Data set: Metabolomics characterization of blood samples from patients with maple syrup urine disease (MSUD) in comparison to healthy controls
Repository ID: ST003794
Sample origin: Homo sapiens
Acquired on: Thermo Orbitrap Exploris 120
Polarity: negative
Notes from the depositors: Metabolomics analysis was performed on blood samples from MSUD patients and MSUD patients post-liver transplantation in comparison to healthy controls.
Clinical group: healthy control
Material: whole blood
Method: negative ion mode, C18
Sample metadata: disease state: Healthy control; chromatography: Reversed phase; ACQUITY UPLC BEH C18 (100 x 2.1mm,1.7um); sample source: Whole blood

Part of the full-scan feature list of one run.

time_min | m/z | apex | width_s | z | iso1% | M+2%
2.46 | 640.241 | 2.6e5 | 4 | 1 | 44 | 41
2.46 | 680.415 | 9.3e4 | 6 | - | - | -
2.46 | 786.468 | 7.4e4 | 2 | - | - | -
2.46 | 546.282 | 4.1e5 | 4 | 1 | 31 | -
2.46 | 161.914 | 1.3e5 | 11 | - | - | -
2.46 | 536.209 | 1.2e5 | 3 | - | - | -
2.46 | 624.225 | 1.0e5 | 3 | - | - | -
2.46 | 814.488 | 7.5e4 | 5 | - | - | -
2.46 | 860.537 | 7.3e4 | 4 | - | - | -
2.47 | 719.535 | 6.2e5 | 8 | 1 | 42 | 11
2.47 | 695.466 | 3.4e5 | 8 | - | - | -
2.47 | 740.472 | 1.9e5 | 4 | 1 | 46 | -
2.47 | 538.315 | 1.7e5 | 3 | - | - | -
2.47 | 369.312 | 1.5e5 | 3 | - | - | -
2.47 | 473.364 | 1.5e5 | 5 | - | - | -
2.47 | 914.504 | 1.3e5 | 7 | - | - | -
2.47 | 518.287 | 1.2e5 | 2 | - | - | -
2.47 | 726.456 | 1.1e5 | 4 | - | - | -
2.47 | 721.482 | 1.1e5 | 9 | - | - | -
2.47 | 461.364 | 8.9e4 | 5 | - | - | -
2.47 | 816.467 | 8.3e4 | 10 | - | - | -
2.47 | 852.503 | 7.5e4 | 8 | - | - | -
2.47 | 81.506 | 7.4e4 | 5 | - | - | -
2.47 | 394.263 | 3.5e5 | 24 | - | - | -
2.47 | 682.394 | 2.5e5 | 4 | - | - | -
2.47 | 594.341 | 1.3e5 | 3 | - | - | -
2.47 | 560.336 | 1.2e5 | 5 | - | - | -
2.47 | 516.310 | 1.0e5 | 5 | - | - | -
2.47 | 668.378 | 9.7e4 | 4 | - | - | -
2.47 | 780.567 | 9.4e4 | 12 | - | - | -
2.47 | 494.393 | 9.2e4 | 7 | - | - | -
2.47 | 912.488 | 6.8e4 | 2 | - | - | -
2.47 | 84.397 | 6.6e4 | 5 | - | - | -
2.47 | 530.325 | 6.3e4 | 6 | - | - | -
2.47 | 920.550 | 5.5e4 | 5 | - | - | -
2.48 | 814.561 | 3.0e5 | 22 | - | - | -
2.48 | 844.498 | 2.1e5 | 13 | - | - | -
2.48 | 479.284 | 2.0e5 | 2 | 1 | 36 | -
2.48 | 508.304 | 1.7e5 | 4 | - | - | -
2.48 | 607.382 | 9.1e4 | 5 | - | - | -
